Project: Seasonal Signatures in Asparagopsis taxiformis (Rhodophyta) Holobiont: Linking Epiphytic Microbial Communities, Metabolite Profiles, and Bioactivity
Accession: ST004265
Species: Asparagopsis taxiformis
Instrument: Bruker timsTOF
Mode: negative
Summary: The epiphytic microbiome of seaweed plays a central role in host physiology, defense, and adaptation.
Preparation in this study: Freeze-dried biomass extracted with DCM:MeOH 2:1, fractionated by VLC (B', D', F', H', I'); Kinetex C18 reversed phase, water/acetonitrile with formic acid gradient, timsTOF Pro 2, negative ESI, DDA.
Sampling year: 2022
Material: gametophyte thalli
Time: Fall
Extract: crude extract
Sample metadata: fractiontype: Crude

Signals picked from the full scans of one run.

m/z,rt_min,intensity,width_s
447.2379,9.05,2.5e3,54
766.9332,9.05,2.0e3,10
798.8811,9.05,1.9e3,17
425.1855,9.05,1.7e3,28
534.3824,9.08,2.4e3,20
371.0663,9.08,2.2e3,7
834.8576,9.08,1.5e3,10
800.8844,9.08,1.3e3,13
836.8543,9.10,1.7e3,10
421.2815,9.10,1.1e3,12
448.2431,9.13,1.6e3,18
816.9095,9.16,2.8e3,8
126.9211,9.16,2.8e3,44
124.9245,9.16,2.3e3,50
488.2579,9.19,3.1e3,20
240.7926,9.19,2.2e3,99
772.8758,9.19,2.0e3,9
391.0217,9.19,2.0e3,22
536.2956,9.19,1.4e3,11
612.2723,9.23,2.7e3,18
680.3185,9.23,2.7e3,27
242.7904,9.23,2.6e3,85
736.8979,9.23,1.8e3,13
294.1806,9.23,1.2e3,20
926.7946,9.26,2.0e3,8
456.2706,9.26,1.4e3,27
678.2794,9.26,1.3e3,17
890.8192,9.29,3.1e3,11
556.3014,9.29,2.5e3,26
864.8109,9.32,3.0e3,7
198.8401,9.32,2.6e3,36
845.8843,9.32,2.6e3,9
658.9888,9.32,2.5e3,19
844.9051,9.32,2.3e3,7
221.1547,9.32,1.7e3,81
600.5475,9.32,1.4e3,11
842.9082,9.35,2.7e3,11
405.0367,9.35,2.6e3,24
332.2968,9.35,2.1e3,26
345.2830,9.35,1.4e3,13
455.2714,9.38,3.1e3,38
186.9264,9.38,2.5e3,38
299.0272,9.41,2.4e3,11
665.4404,9.44,3.0e3,9
555.3906,9.44,1.8e3,11
997.4229,9.44,1.7e3,7
127.0015,9.48,1.7e3,31
590.3394,9.48,1.6e3,33
161.1003,9.48,1.3e3,13
530.4672,9.48,1.1e3,9
659.0043,9.51,2.6e3,7
555.8507,9.54,1.7e3,11
236.1062,9.54,1.6e3,13
313.0787,9.60,2.1e3,11
480.9544,9.60,1.7e3,7
555.2674,9.63,2.7e3,81
653.4294,9.63,2.7e3,24
1163.2462,9.63,2.5e3,9
411.1700,9.63,2.2e3,156
1165.2473,9.63,1.9e3,7
652.2871,9.72,3.0e3,11
612.2728,9.72,2.3e3,9
435.2974,9.72,1.7e3,77
369.3014,9.76,2.5e3,9
734.3095,9.76,2.4e3,13
1003.3865,9.79,3.3e3,9
822.8759,9.79,3.1e3,9
786.8996,9.79,3.0e3,8
443.1422,9.79,1.2e3,11
421.2815,9.85,1.9e3,107
569.8670,9.85,1.4e3,9
665.5373,9.85,1.2e3,28
228.8331,9.88,1.3e3,30
238.9123,9.88,1.2e3,13
188.9058,9.91,2.6e3,34
442.2653,9.91,1.7e3,36
669.3195,9.94,1.2e3,7
383.3532,9.97,1.9e3,17
468.2504,9.97,1.8e3,8
818.3083,10.01,2.4e3,40
448.2440,10.01,1.8e3,9
242.7904,10.01,1.5e3,13
547.0447,10.04,3.0e3,9
405.0373,10.04,2.9e3,19
391.0213,10.04,2.7e3,13
676.9542,10.04,2.5e3,13
674.9573,10.04,2.3e3,17
496.2830,10.04,2.1e3,21
517.2882,10.04,1.3e3,13
126.9209,10.04,1.3e3,15
908.7842,10.07,2.5e3,9
910.7796,10.07,2.0e3,8
476.2759,10.07,1.9e3,30
236.1061,10.07,1.3e3,28
411.2579,10.07,1.2e3,15
702.3042,10.10,3.2e3,30
881.3616,10.10,2.7e3,8
690.2507,10.13,1.7e3,19
716.3198,10.13,1.5e3,8
678.2775,10.13,1.4e3,9
406.2887,10.16,2.5e3,64
466.3113,10.16,1.5e3,38
218.8312,10.20,2.2e3,128
429.2138,10.20,2.0e3,47
583.8813,10.20,1.6e3,9
643.4608,10.26,2.5e3,9
874.5185,10.26,2.5e3,45
214.8353,10.26,2.3e3,124
603.4666,10.29,2.3e3,13
639.5203,10.32,2.1e3,64
367.2625,10.32,1.7e3,32
915.5984,10.35,2.0e3,15
359.0156,10.35,2.0e3,13
459.3272,10.38,3.0e3,23
228.8328,10.38,1.7e3,66
884.5474,10.45,1.6e3,32
875.5216,10.45,1.4e3,25
681.4716,10.48,1.9e3,8
654.5400,10.51,1.9e3,62
469.2305,10.51,1.3e3,15
898.5632,10.54,2.2e3,40
838.5424,10.54,2.1e3,40
927.4694,10.54,1.9e3,9
421.1491,10.54,1.8e3,66
468.2348,10.54,1.5e3,19
121.0296,10.54,1.4e3,50
791.5442,10.57,2.7e3,19
755.5276,10.57,1.7e3,51
366.2684,10.57,1.6e3,26
732.3315,10.57,1.3e3,8
539.3920,10.57,1.2e3,13
705.4789,10.57,1.1e3,11
485.2718,10.60,3.2e3,78
515.2815,10.60,2.8e3,26
585.3605,10.60,2.7e3,66
718.5912,10.60,2.4e3,19
596.3777,10.60,1.9e3,65
718.9633,10.60,1.6e3,11
746.3461,10.60,1.6e3,23
174.0776,10.60,1.6e3,42
446.2422,10.60,1.6e3,60
601.3559,10.60,1.4e3,21
725.4536,10.60,1.3e3,13
555.3100,10.60,1.3e3,15
395.3900,10.60,1.2e3,21
712.2637,10.64,2.7e3,8
647.3063,10.64,2.5e3,59
695.4751,10.64,2.4e3,21
864.5220,10.64,2.2e3,41
731.4374,10.64,2.1e3,50
719.1991,10.64,1.6e3,9
719.7532,10.64,1.6e3,9
719.0309,10.64,1.5e3,11
804.5002,10.64,1.4e3,19
553.3124,10.64,1.4e3,13
659.2895,10.67,2.5e3,21
411.2912,10.67,2.4e3,11
718.6071,10.67,2.4e3,35
320.9990,10.67,2.3e3,9
598.3705,10.67,2.2e3,76
696.6147,10.67,1.9e3,32
669.6045,10.67,1.9e3,44
719.1290,10.67,1.6e3,11
755.4270,10.67,1.6e3,33
719.0726,10.67,1.6e3,13
433.2633,10.67,1.6e3,59
718.6612,10.67,1.4e3,7
174.8412,10.67,1.2e3,9
459.3277,10.70,3.0e3,8
481.3026,10.70,2.7e3,113
680.6195,10.70,2.3e3,60
743.5309,10.70,2.0e3,9
680.4504,10.70,1.3e3,26
740.6402,10.70,1.2e3,13
357.3198,10.73,2.8e3,55
708.2509,10.73,2.3e3,8
469.2867,10.73,1.7e3,62
779.5735,10.73,1.5e3,43
850.5040,10.73,1.4e3,21
756.5304,10.73,1.2e3,15
717.6101,10.76,3.0e3,75
845.6377,10.76,2.9e3,47
611.3833,10.76,2.8e3,73
367.1623,10.76,2.7e3,79
332.2895,10.76,2.0e3,67
671.3507,10.76,1.8e3,55
487.3653,10.76,1.6e3,30
765.5561,10.76,1.5e3,37
606.4485,10.76,1.4e3,37
609.4378,10.76,1.2e3,15
345.2837,10.79,2.4e3,28
455.2720,10.79,1.6e3,58
692.2766,10.79,1.5e3,8
495.3187,10.79,1.3e3,16
726.6238,10.79,1.3e3,24
419.3016,10.79,1.3e3,33
365.2188,10.82,2.7e3,62
717.5731,10.82,2.0e3,44
502.4198,10.82,2.0e3,56
779.5168,10.82,1.8e3,41
